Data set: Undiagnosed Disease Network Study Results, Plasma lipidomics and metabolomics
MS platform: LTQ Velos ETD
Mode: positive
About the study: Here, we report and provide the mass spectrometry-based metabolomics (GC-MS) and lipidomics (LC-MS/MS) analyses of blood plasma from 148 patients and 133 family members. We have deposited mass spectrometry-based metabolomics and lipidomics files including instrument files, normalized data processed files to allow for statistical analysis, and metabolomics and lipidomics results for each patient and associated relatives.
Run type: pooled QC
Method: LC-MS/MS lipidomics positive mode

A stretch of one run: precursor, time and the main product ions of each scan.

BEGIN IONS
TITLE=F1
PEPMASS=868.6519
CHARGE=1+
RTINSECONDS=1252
502.3920 100
503.4653 3
504.4334 5
506.5016 27
530.4803 3
584.4073 45
588.2767 6
603.5407 5
683.7029 19
808.6620 100
809.6490 25
810.6583 80
811.3347 2
826.5862 3
END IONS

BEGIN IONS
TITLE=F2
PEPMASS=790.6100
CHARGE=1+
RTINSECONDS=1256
124.9997 4
184.0732 100
185.0768 42
186.0776 43
187.0809 8
188.0819 1
END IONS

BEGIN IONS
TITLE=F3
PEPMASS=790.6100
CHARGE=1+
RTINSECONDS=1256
184.0799 100
185.0755 40
186.0520 35
187.1674 8
526.4639 2
527.4948 1
528.4046 1
END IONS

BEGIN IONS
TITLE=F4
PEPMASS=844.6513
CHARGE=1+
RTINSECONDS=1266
184.0282 14
502.5322 1
550.5343 2
649.8901 1
659.8461 4
661.6625 2
785.6972 15
786.6944 100
808.8216 1
END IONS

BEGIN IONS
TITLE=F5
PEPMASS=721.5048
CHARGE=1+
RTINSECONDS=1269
184.0461 100
185.1669 17
186.1349 7
283.2058 8
435.0564 4
468.8606 3
575.7039 5
580.7162 3
591.4911 4
597.6978 27
661.5663 5
663.5906 8
703.7601 8
704.7109 5
END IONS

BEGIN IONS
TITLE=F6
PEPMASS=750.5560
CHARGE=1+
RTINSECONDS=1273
184.0661 100
185.0562 22
186.0462 4
361.2913 4
364.3120 11
390.2932 24
392.3393 7
609.7195 3
625.5917 56
626.5513 58
663.4590 7
706.5085 5
707.6075 11
732.6507 7
END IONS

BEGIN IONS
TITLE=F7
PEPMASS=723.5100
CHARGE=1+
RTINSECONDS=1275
184.0790 12
186.1053 8
577.5222 5
598.6935 11
599.5773 40
603.5386 6
607.4109 7
625.5434 100
663.6419 26
664.5969 62
704.7073 5
705.4476 20
706.5604 13
714.0392 5
END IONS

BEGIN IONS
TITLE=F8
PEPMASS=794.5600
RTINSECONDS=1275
95.0852 2
124.9997 2
132.1382 4
184.0732 100
252.2687 2
264.2683 19
341.3045 2
356.2947 2
367.3207 2
610.5540 3
611.5574 2
653.5501 68
734.5460 3
735.5490 2
END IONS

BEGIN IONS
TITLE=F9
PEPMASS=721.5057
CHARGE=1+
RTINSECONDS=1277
124.9997 2
184.0732 100
185.0768 26
186.0777 16
187.0804 2
END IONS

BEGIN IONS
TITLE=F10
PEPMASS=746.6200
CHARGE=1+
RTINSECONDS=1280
184.1109 100
185.1164 18
186.1176 3
505.5641 2
506.4690 1
603.6462 6
604.6567 11
605.6392 74
727.8638 2
728.7286 10
END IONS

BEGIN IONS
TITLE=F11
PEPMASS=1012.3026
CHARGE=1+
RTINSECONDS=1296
266.9751 7
281.1164 19
341.0007 16
355.0713 39
371.0980 12
429.0739 70
445.1445 19
503.0562 80
519.3069 8
961.7913 10
962.5978 22
963.2778 100
976.1827 6
977.3032 28
END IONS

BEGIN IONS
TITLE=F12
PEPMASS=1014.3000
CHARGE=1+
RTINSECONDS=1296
281.0833 15
355.0182 18
356.0829 9
357.1412 18
429.1971 20
430.1584 21
431.1580 34
503.1696 9
504.4421 12
505.0881 17
963.9518 11
965.1815 100
979.2935 29
992.1855 7
END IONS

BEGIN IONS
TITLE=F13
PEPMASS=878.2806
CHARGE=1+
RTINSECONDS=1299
207.0799 1
237.0669 17
311.1194 2
355.0964 1
371.1138 1
459.1061 1
533.1316 2
607.1628 5
828.2906 11
829.2601 100
829.8838 1
END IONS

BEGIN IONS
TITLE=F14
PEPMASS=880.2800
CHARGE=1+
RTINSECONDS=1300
163.0603 4
221.0831 1
223.0636 3
225.0493 2
237.0791 100
238.0796 25
239.0759 22
299.0619 1
311.0978 5
312.0985 2
313.0958 2
END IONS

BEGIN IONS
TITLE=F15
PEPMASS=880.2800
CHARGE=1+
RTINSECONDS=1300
237.0957 11
238.1214 3
239.0894 3
311.2500 1
609.2254 3
829.3079 1
830.5063 15
831.3698 100
END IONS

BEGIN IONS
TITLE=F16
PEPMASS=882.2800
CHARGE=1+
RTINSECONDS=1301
163.0602 5
165.0570 2
181.0708 2
207.0683 2
223.0642 4
225.0591 2
237.0791 100
238.0798 42
239.0758 59
240.0766 10
241.0722 4
311.0982 4
312.0980 3
313.0939 5
END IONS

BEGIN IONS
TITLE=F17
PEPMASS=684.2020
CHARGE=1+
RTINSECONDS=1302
149.0449 33
221.0845 47
223.0638 7
225.0430 33
239.0948 16
281.0510 19
285.0095 20
299.0617 16
341.0180 100
355.0701 75
359.0283 92
400.9848 17
429.0888 43
475.0034 9
END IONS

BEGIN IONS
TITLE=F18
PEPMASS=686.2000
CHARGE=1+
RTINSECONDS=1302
149.0448 63
221.0843 78
225.0428 55
285.0094 29
341.0176 100
342.0180 62
343.0154 96
355.0696 74
356.0703 44
357.0676 78
359.0280 96
360.0283 56
361.0260 88
431.0866 59
END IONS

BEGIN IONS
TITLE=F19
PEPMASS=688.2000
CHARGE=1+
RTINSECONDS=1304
149.0447 44
221.0842 51
223.0802 33
342.0178 36
343.0153 100
344.0158 39
345.0135 36
357.0679 66
359.0317 32
360.0282 35
361.0260 95
362.0268 35
363.0237 33
431.0869 35
END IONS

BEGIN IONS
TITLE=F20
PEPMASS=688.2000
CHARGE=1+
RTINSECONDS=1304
340.9895 5
342.9945 12
344.0048 4
345.0034 6
355.1445 6
356.0630 7
357.0810 19
358.0350 10
359.0534 12
429.0804 16
430.1160 24
431.0951 100
432.0680 53
433.0699 87
END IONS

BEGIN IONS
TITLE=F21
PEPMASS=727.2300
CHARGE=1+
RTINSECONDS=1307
388.3664 11
390.4220 10
418.3718 15
534.7673 8
546.6402 9
613.1212 12
668.8453 11
682.6583 19
683.6572 100
684.6323 24
691.6571 10
708.8499 12
709.6482 14
710.6268 6
END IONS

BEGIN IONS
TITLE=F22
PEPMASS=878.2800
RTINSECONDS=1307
237.0468 17
311.0744 2
355.1374 2
371.0658 1
385.0421 1
492.4355 2
533.2462 2
607.1423 4
815.1262 1
818.5645 11
819.6152 6
827.3643 1
828.3655 11
829.2424 100
END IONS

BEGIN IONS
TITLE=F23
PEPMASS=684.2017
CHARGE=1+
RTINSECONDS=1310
149.0448 33
221.0843 46
225.0428 31
239.0947 18
266.9988 8
281.0508 17
285.0092 22
299.0614 15
341.0175 100
355.0696 71
359.0280 94
400.9842 15
429.0882 45
475.0030 8
END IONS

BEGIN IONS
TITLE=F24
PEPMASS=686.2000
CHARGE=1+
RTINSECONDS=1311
149.0448 70
221.0843 74
225.0430 49
285.0087 28
341.0173 93
342.0175 48
343.0155 100
355.0697 62
356.0701 39
357.0678 70
359.0282 79
360.0282 48
361.0260 96
431.0865 52
END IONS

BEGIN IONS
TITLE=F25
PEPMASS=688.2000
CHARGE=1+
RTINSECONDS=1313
149.0447 49
221.0839 35
223.0798 30
225.0433 30
341.0174 27
342.0190 31
343.0151 86
344.0155 34
345.0131 27
357.0665 56
359.0356 29
361.0258 100
362.0266 39
363.0234 32
END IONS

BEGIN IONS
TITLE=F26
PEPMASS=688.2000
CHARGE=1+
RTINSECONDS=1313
343.0821 11
345.0276 6
356.0682 8
357.0742 18
358.0833 8
359.1566 13
429.1205 16
430.1582 27
431.0909 100
432.0787 55
433.0834 96
447.0119 6
670.9305 7
671.6283 5
END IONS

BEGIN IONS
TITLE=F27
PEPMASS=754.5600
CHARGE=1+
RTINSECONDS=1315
295.3406 1
361.3080 15
362.2935 25
363.2596 16
392.3031 64
393.3141 100
394.3004 55
613.6651 1
735.6682 8
736.6210 41
END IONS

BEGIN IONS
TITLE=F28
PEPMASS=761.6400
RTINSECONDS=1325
184.0308 100
185.1020 23
186.0279 8
742.6346 2
743.7089 18
END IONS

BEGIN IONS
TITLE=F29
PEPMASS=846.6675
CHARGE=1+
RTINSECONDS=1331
184.1126 3
532.0966 1
661.6837 10
787.6894 27
788.7272 100
789.4578 1
816.5336 6
837.4149 2
END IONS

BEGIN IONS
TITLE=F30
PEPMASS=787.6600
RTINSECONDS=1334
184.0462 100
185.0555 22
186.0978 7
729.5688 1
768.8624 3
769.7571 16
END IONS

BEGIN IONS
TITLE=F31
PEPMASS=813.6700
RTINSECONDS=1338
184.0441 100
185.0615 21
186.1140 6
753.6789 1
794.7061 14
795.7249 16
END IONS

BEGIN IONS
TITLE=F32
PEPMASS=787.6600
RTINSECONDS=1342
184.0486 100
185.0533 21
186.1022 4
663.7391 1
768.7311 10
769.7290 14
END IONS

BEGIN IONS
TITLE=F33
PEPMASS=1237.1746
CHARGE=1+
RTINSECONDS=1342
831.0241 20
832.0662 25
832.7917 11
923.5963 7
1026.5079 5
1101.2095 22
1115.2716 17
1131.1067 49
1188.2152 12
1189.1830 100
1203.1251 41
1205.0411 27
1219.8975 5
1221.1365 41
END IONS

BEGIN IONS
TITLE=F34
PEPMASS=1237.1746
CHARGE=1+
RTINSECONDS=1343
831.0273 36
831.9332 12
922.9708 16
1099.9463 27
1114.2104 23
1129.1821 7
1130.2531 52
1186.6808 5
1188.2037 100
1201.3105 8
1202.3038 31
1204.1837 23
1219.6833 15
1220.3293 48
END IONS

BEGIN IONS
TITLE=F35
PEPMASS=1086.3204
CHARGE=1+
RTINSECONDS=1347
281.1779 11
355.0859 35
356.0903 26
371.2161 7
429.1767 28
430.1713 13
445.1916 9
503.1823 22
504.1315 27
577.3729 9
800.2570 8
1037.3455 23
1038.3059 100
1052.4568 23
END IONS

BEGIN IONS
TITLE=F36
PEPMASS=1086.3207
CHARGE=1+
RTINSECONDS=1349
281.1394 16
355.0738 70
371.1540 13
429.0274 51
503.1163 43
577.0719 14
982.1023 10
1036.6815 45
1037.4286 100
1051.3436 33
1053.1226 54
1068.4584 22
1069.1445 59
1070.0914 22
END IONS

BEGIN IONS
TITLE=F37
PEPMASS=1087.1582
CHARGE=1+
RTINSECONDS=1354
893.9697 1
968.1905 6
1031.0559 1
1040.4275 1
1055.2744 12
1056.1902 64
1070.8781 5
1072.1309 100
1072.9607 4
1073.9160 1
END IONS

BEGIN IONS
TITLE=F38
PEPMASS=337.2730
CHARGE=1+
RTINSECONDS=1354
95.1038 23
97.0890 12
109.1080 21
121.1232 21
123.1114 18
133.1095 12
135.0816 17
149.1805 24
151.1226 12
163.1930 22
189.1790 12
245.2452 76
263.2383 100
319.2594 49
END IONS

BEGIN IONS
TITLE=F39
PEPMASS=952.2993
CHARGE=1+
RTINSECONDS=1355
237.0791 13
311.0938 2
355.0595 1
607.1234 3
681.1720 5
902.3167 12
903.2592 100
END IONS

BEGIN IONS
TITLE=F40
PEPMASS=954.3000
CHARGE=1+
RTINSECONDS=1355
149.0447 1
163.0603 4
207.0685 1
223.0635 5
225.0443 1
237.0789 100
238.0796 25
239.0756 18
281.0500 1
299.0609 1
311.0979 5
312.0981 2
313.0951 2
END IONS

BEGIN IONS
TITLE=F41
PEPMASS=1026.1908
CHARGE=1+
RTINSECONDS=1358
149.0448 78
221.0843 50
225.0430 20
239.0945 19
281.0508 18
299.0613 15
400.9846 27
460.9514 31
534.9705 37
594.9371 50
654.9031 29
668.9561 19
728.9229 100
742.9753 24
END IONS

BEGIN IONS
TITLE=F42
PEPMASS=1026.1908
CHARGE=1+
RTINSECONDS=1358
831.0770 2
905.0853 16
919.0458 1
993.0809 100
993.7526 3
1008.4683 6
1009.2089 21
END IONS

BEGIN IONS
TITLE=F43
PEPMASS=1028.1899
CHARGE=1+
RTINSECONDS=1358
149.0447 95
221.0845 47
225.0426 24
460.9500 21
462.9517 16
534.9710 21
536.9681 18
594.9337 20
596.9344 29
656.8981 29
728.9240 23
729.9194 34
730.9214 100
744.9769 24
END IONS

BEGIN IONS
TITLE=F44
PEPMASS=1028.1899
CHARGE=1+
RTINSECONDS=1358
833.1700 1
906.1873 2
907.1055 15
921.1877 1
993.6605 1
995.1178 100
995.8484 2
1009.9511 2
1011.1354 27
END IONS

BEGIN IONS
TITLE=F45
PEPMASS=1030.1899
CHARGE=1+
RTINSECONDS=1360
835.2280 1
907.2012 2
908.3383 5
909.1855 12
923.1673 1
995.8237 3
997.1272 100
997.8629 3
1013.0860 28
END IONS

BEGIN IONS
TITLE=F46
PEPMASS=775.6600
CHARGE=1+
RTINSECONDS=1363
184.0771 100
185.0339 20
186.0477 4
756.7341 16
757.7599 9
END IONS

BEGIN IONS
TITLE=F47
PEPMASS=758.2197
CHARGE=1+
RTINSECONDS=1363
149.0450 67
184.0735 18
221.0846 50
225.0431 33
239.0950 19
281.0511 100
285.0096 14
299.0618 84
341.0181 69
344.9766 18
355.0702 51
359.0284 62
415.0368 63
429.0890 19
END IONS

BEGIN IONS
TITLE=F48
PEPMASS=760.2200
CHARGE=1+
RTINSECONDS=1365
149.0449 97
221.0845 61
225.0430 40
281.0511 100
282.0515 39
283.0483 48
299.0617 85
301.0588 44
341.0180 60
343.0160 46
355.0700 39
359.0283 51
361.0264 41
417.0349 56
END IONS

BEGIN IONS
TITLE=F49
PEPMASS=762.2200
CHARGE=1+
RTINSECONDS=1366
149.0448 100
151.0415 36
184.0731 42
221.0840 48
281.0506 73
282.0508 46
283.0479 89
299.0614 55
300.0619 40
301.0585 69
343.0154 65
357.0679 41
361.0257 61
417.0344 48
END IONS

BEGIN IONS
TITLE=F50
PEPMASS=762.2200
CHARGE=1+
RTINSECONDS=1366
281.0771 64
282.0928 49
283.0860 92
284.0682 22
357.1146 19
430.1214 19
431.1381 54
432.1635 37
433.1503 43
504.2009 28
505.1604 100
506.1729 65
507.1285 96
745.1448 20
END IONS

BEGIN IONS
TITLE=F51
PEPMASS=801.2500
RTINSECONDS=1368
184.0713 100
185.0029 13
186.2008 2
782.8085 15
783.8019 4
END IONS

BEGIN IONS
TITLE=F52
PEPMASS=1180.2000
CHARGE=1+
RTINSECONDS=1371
764.0193 11
794.0901 16
806.0381 13
806.9179 16
1042.1785 9
1043.1228 53
1057.2018 17
1073.1897 23
1131.1294 92
1144.7365 31
1145.4167 100
1147.1586 32
1162.3457 8
1163.3201 16
END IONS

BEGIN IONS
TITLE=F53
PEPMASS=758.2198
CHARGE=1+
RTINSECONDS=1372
147.0657 14
149.0449 69
221.0844 47
225.0430 31
239.0949 18
281.0509 100
285.0095 14
299.0616 85
341.0177 69
344.9763 20
355.0698 54
359.0282 63
415.0365 62
429.0884 17
END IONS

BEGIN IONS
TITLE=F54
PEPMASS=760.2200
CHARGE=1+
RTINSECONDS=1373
149.0449 100
184.0733 42
221.0843 63
225.0431 40
281.0509 95
282.0514 41
283.0481 50
299.0617 90
301.0590 45
341.0179 61
343.0159 42
359.0284 52
361.0266 39
417.0346 60
END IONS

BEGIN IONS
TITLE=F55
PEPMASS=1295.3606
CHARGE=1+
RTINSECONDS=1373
355.1281 53
356.1500 20
429.1549 49
503.3510 23
504.2896 18
505.1504 27
575.6950 20
821.7263 22
844.8439 20
1244.9200 19
1259.3253 29
1260.5846 100
1261.5009 46
1263.1992 25
END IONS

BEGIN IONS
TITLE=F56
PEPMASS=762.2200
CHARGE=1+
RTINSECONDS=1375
146.9817 17
149.0448 11
184.0732 34
221.0839 5
281.0500 6
282.0515 4
283.0481 8
299.0615 5
301.0582 7
343.0171 6
361.0270 6
417.0356 4
598.5919 4
638.5836 100
END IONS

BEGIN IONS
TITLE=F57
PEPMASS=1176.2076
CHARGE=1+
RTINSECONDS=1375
767.8533 5
818.4446 9
1040.0704 29
1054.1273 13
1070.1672 20
1089.2021 7
1119.0024 5
1127.5023 9
1128.2343 36
1142.0555 100
1142.9451 10
1144.0734 15
1160.0642 82
1160.7831 7
END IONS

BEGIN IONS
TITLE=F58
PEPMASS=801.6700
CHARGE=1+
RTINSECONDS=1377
184.0576 100
185.0568 18
186.1204 4
782.7067 9
783.7210 11
END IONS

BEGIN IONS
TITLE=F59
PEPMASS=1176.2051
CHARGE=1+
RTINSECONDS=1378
821.8890 5
861.7441 5
1039.1356 23
1053.1002 13
1069.4208 14
1088.2083 7
1115.8606 5
1116.9375 4
1127.1456 58
1140.0968 5
1141.2177 45
1143.3049 25
1157.8149 12
1159.1833 100
END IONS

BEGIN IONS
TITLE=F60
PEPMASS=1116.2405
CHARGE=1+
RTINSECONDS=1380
149.0445 8
163.0605 7
237.0793 8
250.2518 11
262.2526 100
263.2553 9
264.2684 14
280.2646 11
355.0740 6
369.8197 4
510.0773 4
534.3982 4
614.6245 8
630.6217 8
END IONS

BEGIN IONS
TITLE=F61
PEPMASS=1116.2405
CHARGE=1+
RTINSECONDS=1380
612.6844 62
613.6208 21
630.7296 85
631.6713 27
792.6495 15
954.7737 27
993.3068 21
994.3303 65
1010.1564 81
1067.0979 17
1068.3042 100
1082.2883 20
1084.3661 18
1100.1434 46
END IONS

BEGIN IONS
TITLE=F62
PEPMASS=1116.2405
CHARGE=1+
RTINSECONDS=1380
149.0453 17
163.0608 12
225.0434 11
237.0792 21
244.2072 6
250.2522 10
262.2528 100
264.2670 12
281.0493 7
289.0854 5
299.0581 9
311.1001 7
719.7164 6
808.7665 6
END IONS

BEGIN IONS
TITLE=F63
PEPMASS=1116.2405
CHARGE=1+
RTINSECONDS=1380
355.1553 13
612.6583 41
630.6657 48
792.7486 12
905.1776 13
954.8455 29
979.2029 21
993.2041 59
1009.1262 57
1067.2142 100
1081.1779 12
1083.2783 14
1098.0911 16
1099.1639 43
END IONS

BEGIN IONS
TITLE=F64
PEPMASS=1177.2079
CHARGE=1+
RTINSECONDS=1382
284.9546 28
815.2454 35
836.8737 42
995.7541 25
1043.6812 37
1094.9813 54
1120.8547 27
1130.3813 44
1135.0636 46
1142.9371 32
1146.3114 30
1159.8802 37
1161.5806 85
1162.3009 100
END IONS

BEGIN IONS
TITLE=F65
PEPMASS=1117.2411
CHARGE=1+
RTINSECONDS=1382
612.7382 12
614.6304 15
908.1057 14
995.0960 19
996.1403 53
1010.5870 13
1011.5938 23
1012.3409 25
1069.4557 38
1070.2753 100
1084.1805 23
1086.3571 16
1100.8544 14
1102.1993 85
END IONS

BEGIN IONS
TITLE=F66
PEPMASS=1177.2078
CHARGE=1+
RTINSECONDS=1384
337.3624 29
766.1071 65
898.8384 35
1041.2812 51
1045.9329 46
1047.4211 31
1071.4147 41
1088.6907 37
1119.0104 100
1129.2955 84
1142.3678 44
1145.2877 38
1160.2954 56
1161.0115 86
END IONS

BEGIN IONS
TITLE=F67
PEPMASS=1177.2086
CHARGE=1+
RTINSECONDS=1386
281.2453 38
814.9556 58
820.3510 40
893.5278 36
899.0226 45
909.2078 35
1040.4409 45
1070.2909 100
1078.0433 45
1133.0470 73
1135.0171 46
1140.7605 45
1142.0817 63
1158.6918 47
END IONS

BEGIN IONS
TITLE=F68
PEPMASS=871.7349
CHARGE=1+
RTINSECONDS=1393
587.5880 5
685.5635 6
688.5775 100
689.5792 8
748.6600 7
773.5292 6
777.7166 8
811.9428 27
812.6149 74
813.6413 64
826.7784 5
852.8140 8
853.9108 28
854.6952 10
END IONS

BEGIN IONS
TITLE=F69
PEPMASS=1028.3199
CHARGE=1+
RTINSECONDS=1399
149.0452 2
163.0610 2
207.0320 1
207.0679 2
221.0865 1
223.0637 6
224.0606 1
237.0791 100
238.0796 23
239.0759 16
281.0491 1
311.0978 5
312.0989 1
313.0911 1
END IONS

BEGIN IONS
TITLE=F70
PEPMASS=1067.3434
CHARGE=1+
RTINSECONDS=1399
571.6370 11
809.8676 15
820.8007 14
935.8410 11
943.7129 11
955.5795 13
956.6373 42
965.8004 10
1011.7809 81
1012.7534 100
1037.1390 15
1043.5138 14
1049.9329 19
1051.1300 13
END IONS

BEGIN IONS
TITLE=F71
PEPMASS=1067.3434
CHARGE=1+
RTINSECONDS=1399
787.7324 7
793.8737 7
891.2133 5
907.9394 9
955.0750 9
955.7561 16
979.2389 18
980.3618 7
1007.8579 7
1008.8798 13
1011.6917 100
1031.7128 9
1049.3163 20
1050.1268 9
END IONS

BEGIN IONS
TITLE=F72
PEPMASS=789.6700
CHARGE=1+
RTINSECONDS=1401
184.0114 100
185.0442 18
186.1052 5
770.6885 11
771.6913 12
END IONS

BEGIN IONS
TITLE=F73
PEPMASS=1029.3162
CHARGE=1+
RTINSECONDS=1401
149.0449 3
163.0603 5
193.2359 2
205.2446 2
207.0729 2
223.0645 6
225.0547 3
237.0792 100
238.0796 42
239.0760 40
240.0767 8
298.3195 2
311.0970 4
312.0952 2
END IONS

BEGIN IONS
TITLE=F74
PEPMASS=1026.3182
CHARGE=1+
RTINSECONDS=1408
163.0612 4
207.0689 2
221.0856 2
223.0640 6
225.0416 2
237.0791 100
263.7854 2
281.0504 3
311.0973 7
355.0704 2
419.0877 1
556.3372 2
656.4528 2
767.0599 2
END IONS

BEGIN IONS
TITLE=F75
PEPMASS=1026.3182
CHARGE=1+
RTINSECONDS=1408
237.0356 11
311.1459 2
681.2362 3
755.2350 4
938.1031 2
963.2269 2
965.8854 2
966.6751 1
975.3226 2
976.6495 26
977.3040 100
993.2229 1
1007.9262 3
1008.9373 2
END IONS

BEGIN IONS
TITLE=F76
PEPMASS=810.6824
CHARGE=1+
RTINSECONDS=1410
124.9997 3
146.9818 17
184.0733 100
185.0771 3
262.2521 3
263.2557 2
264.2696 2
278.2831 2
586.5923 2
604.5996 2
626.5837 71
627.5881 77
750.5770 31
751.5804 33
END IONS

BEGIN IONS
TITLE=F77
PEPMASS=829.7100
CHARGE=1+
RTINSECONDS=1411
184.0562 100
185.0342 26
186.1088 12
279.1012 1
464.3737 1
688.7014 2
769.7619 1
770.6992 3
786.6529 8
799.5442 2
809.7284 1
811.7333 32
820.5903 3
821.4552 1
END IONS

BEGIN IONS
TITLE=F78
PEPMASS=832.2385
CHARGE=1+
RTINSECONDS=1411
149.0450 29
221.0845 44
225.0430 18
239.0949 16
266.9992 8
281.0511 41
285.0096 22
299.0618 35
341.0180 22
344.9765 8
355.0701 100
359.0284 20
400.9847 12
415.0367 24
END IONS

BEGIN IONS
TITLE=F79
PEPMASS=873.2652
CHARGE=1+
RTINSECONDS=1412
575.7123 6
689.7091 17
690.6477 12
710.5630 10
711.6181 10
813.6411 100
814.7285 53
815.7971 7
829.7729 6
837.7053 6
843.5980 23
854.8365 17
855.6937 23
856.6993 11
END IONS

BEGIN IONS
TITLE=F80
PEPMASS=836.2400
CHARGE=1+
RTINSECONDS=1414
146.9815 13
149.0446 21
221.0839 22
223.0804 13
281.0505 13
283.0477 14
299.0610 12
355.0698 23
356.0706 21
357.0675 44
358.0672 15
652.5997 100
653.6053 18
776.5934 33
END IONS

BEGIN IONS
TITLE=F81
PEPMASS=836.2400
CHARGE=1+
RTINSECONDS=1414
281.0555 9
282.1260 6
283.0551 12
355.0979 31
356.0931 32
357.1169 62
358.1104 23
359.0883 21
431.0834 8
505.1204 10
507.1401 9
776.6844 100
777.7193 45
819.1878 10
END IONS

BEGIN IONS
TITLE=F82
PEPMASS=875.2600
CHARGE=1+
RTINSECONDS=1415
184.1944 62
355.2475 10
433.4189 9
587.3654 10
621.6210 9
713.5682 9
795.8713 11
815.7061 89
816.7270 100
835.9857 17
836.7308 19
845.4281 16
857.8655 14
858.8241 13
END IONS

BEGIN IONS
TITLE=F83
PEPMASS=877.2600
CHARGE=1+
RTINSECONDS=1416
184.1714 100
185.0594 20
554.5040 24
577.6945 35
578.6382 18
619.7225 17
641.6202 22
694.8411 17
697.9759 23
816.8953 27
817.6229 88
818.7578 83
849.9153 25
859.7523 44
END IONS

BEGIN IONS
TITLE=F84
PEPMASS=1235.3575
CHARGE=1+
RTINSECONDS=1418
503.1789 16
827.5187 16
828.7225 100
835.4405 31
934.1993 21
1105.7780 18
1133.9489 23
1160.3043 17
1177.2448 40
1186.6115 20
1187.4897 39
1201.4019 38
1205.1630 16
1227.6251 17
END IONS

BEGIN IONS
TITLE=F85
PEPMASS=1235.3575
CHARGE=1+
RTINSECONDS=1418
429.2501 33
811.7581 21
821.2701 73
821.8729 30
827.1922 36
828.1165 100
828.8400 50
834.3004 78
835.3619 40
1177.0591 24
1185.6366 37
1186.5547 36
1217.3685 25
1218.3524 28
END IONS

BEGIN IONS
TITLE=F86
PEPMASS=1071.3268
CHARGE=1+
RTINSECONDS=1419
281.1255 32
325.0363 29
341.1484 32
355.0824 69
356.1452 32
357.1309 41
371.1215 100
372.1318 38
373.1169 39
429.2003 71
445.1846 87
446.1583 70
447.1343 61
519.2111 30
END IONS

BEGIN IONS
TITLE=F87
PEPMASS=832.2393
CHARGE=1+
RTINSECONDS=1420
149.0448 32
221.0843 44
225.0427 17
239.0945 16
266.9985 9
281.0507 42
285.0093 21
299.0614 35
341.0177 22
344.9760 8
355.0697 100
359.0281 17
400.9842 11
415.0365 24
END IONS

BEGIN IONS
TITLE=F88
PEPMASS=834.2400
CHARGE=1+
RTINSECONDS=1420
149.0446 43
184.0731 100
221.0841 59
225.0426 21
239.0940 22
281.0505 46
282.0504 17
285.0089 23
299.0613 38
341.0165 22
355.0693 89
356.0702 46
357.0674 61
417.0337 16
END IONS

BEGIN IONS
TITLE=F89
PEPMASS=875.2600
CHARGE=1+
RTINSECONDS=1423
94.0899 6
146.9817 30
184.0732 100
415.8527 6
542.3288 45
556.3480 6
601.3947 8
669.6064 8
691.5966 25
692.6063 10
778.1944 6
795.6100 7
815.5918 34
816.6040 19
END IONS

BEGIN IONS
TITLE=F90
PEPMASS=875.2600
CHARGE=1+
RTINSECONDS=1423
542.4454 3
575.6042 3
587.5420 4
601.5613 9
691.7312 4
692.8089 3
795.7230 12
815.7003 100
816.7279 58
817.5159 3
825.5663 5
845.1810 8
857.0245 3
857.8523 8
END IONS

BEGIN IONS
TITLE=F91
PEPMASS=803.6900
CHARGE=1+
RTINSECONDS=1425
184.1101 100
185.0239 17
186.0526 3
784.7708 17
785.7673 9
END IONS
